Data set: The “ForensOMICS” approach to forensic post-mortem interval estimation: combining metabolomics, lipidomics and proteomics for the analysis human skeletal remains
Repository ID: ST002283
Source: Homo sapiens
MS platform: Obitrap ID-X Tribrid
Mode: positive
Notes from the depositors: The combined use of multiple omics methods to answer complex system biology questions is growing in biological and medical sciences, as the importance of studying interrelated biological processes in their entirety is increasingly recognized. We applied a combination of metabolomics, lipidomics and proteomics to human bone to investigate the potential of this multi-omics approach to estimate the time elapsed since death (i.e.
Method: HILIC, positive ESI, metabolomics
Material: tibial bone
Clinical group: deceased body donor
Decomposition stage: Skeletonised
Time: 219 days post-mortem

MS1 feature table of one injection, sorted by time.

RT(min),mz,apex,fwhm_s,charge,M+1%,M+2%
1.63,475.2957,1.7e5,3,-,-,-
1.63,536.1636,1.4e5,4,1,37,-
1.63,632.4971,1.3e5,2,-,-,-
1.63,709.3780,1.1e5,3,-,-,-
1.63,694.4929,8.1e4,3,-,-,-
1.63,607.3893,8.1e4,5,-,-,-
1.63,750.5191,8.1e4,5,1,57,-
1.63,624.4154,7.9e4,3,-,-,-
1.63,711.3784,6.0e4,5,-,-,-
1.63,707.4922,5.6e4,5,-,-,-
1.63,706.4931,5.5e4,3,-,-,-
1.63,839.6219,5.5e4,3,-,-,-
1.63,762.5550,4.8e4,4,-,-,-
1.63,624.1361,4.1e4,4,-,-,-
1.63,177.1261,3.7e4,4,-,-,-
1.63,622.3943,3.6e4,11,-,-,-
1.63,170.1180,3.4e4,3,-,-,-
1.63,177.1301,3.3e4,4,-,-,-
1.64,536.4502,6.3e4,4,-,-,-
1.65,473.3167,1.4e5,5,1,33,-
1.65,371.1007,1.3e5,5,-,-,-
1.65,554.1740,1.3e5,5,-,-,-
1.65,814.6596,1.1e5,4,1,44,-
1.65,566.4608,9.7e4,10,-,-,-
1.65,371.3151,8.8e4,4,-,-,-
1.65,519.3745,8.5e4,5,-,-,-
1.65,638.5183,7.8e4,5,-,-,-
1.65,470.4192,7.2e4,4,-,-,-
1.65,902.7119,5.2e4,4,-,-,-
1.65,701.4069,4.0e4,3,-,-,-
1.65,393.2976,3.4e4,3,-,-,-
1.66,682.5442,1.0e5,5,-,-,-
1.66,770.6334,8.4e4,4,-,-,-
1.66,442.3881,8.2e4,5,-,-,-
1.66,550.4657,5.8e4,3,-,-,-
1.66,498.4503,3.3e4,3,-,-,-
1.67,522.4713,1.4e5,5,1,42,-
1.67,726.5704,1.3e5,5,1,53,-
1.67,478.4455,1.0e5,4,-,-,-
1.67,425.2141,8.7e4,3,-,-,-
1.67,625.5425,8.6e4,4,-,-,-
1.67,726.6069,7.8e4,5,-,-,-
1.67,858.6861,7.1e4,4,-,-,-
1.67,682.5799,6.1e4,4,-,-,-
1.68,389.3621,1.2e5,4,-,-,-
1.68,477.4134,8.6e4,4,-,-,-
1.68,383.2039,6.9e4,2,-,-,-
1.68,329.1583,6.8e4,4,-,-,-
1.68,448.2897,6.5e4,4,-,-,-
1.68,889.6989,5.9e4,3,-,-,-
1.68,519.4035,5.1e4,4,-,-,-
1.69,786.5906,2.1e5,5,-,-,-
1.69,674.4605,2.0e5,4,-,-,-
1.69,403.2321,2.0e5,4,-,-,-
1.69,902.6739,2.0e5,5,-,-,-
1.69,858.6474,1.8e5,5,-,-,-
1.69,830.6550,1.7e5,5,-,-,-
1.69,270.2783,1.6e5,4,-,-,-
1.69,844.6689,1.6e5,8,1,62,-
1.69,369.1245,1.0e5,3,-,-,-
1.69,874.6815,9.3e4,4,-,-,-
1.69,584.4981,8.1e4,3,-,-,-
1.69,932.7205,6.4e4,3,-,-,-
1.69,463.1298,5.7e4,4,-,-,-
1.69,436.3625,5.3e4,4,-,-,-
1.70,149.0228,2.1e5,5,-,-,-
1.70,279.1582,9.4e4,4,-,-,-
1.71,163.0748,1.6e5,4,-,-,-
1.72,226.1795,2.3e5,3,-,-,-
1.72,599.3777,2.1e5,2,-,-,-
1.72,537.6748,2.1e5,3,3,87,-
1.72,302.2315,2.0e5,2,-,-,-
1.72,643.4036,2.0e5,3,-,-,-
1.72,478.9739,2.0e5,5,-,-,-
1.72,857.5954,2.0e5,3,2,76,-
1.72,563.4013,1.8e5,9,-,-,-
1.72,494.8104,1.6e5,7,-,-,-
1.72,351.1797,1.5e5,3,-,-,-
1.72,285.2053,1.4e5,4,-,-,-
1.72,714.5374,1.4e5,3,-,-,-
1.72,330.2627,1.4e5,4,-,-,-
1.72,244.1899,1.3e5,2,-,-,-
1.72,633.4600,1.2e5,4,-,-,-
1.72,610.4870,1.2e5,6,-,-,-
1.72,583.4079,9.7e4,8,-,-,-
1.73,463.3983,2.2e5,3,-,-,-
1.73,608.3834,2.2e5,2,-,-,-
1.73,522.4350,2.2e5,2,-,-,-
1.73,321.2414,2.2e5,6,-,-,-
1.73,688.4200,2.2e5,2,-,-,-
1.73,688.9839,2.1e5,4,-,-,-
1.73,799.5544,2.0e5,3,-,-,-
1.73,323.2109,2.0e5,2,-,-,-
1.73,408.3315,2.0e5,6,-,-,-
1.73,709.4432,1.9e5,3,2,49,-
1.73,742.5648,1.9e5,6,-,-,-
1.73,539.3866,1.9e5,4,-,-,-
1.73,731.4561,1.9e5,5,-,-,-
1.73,846.6482,1.8e5,3,-,-,-
1.73,654.5138,1.8e5,8,-,-,-
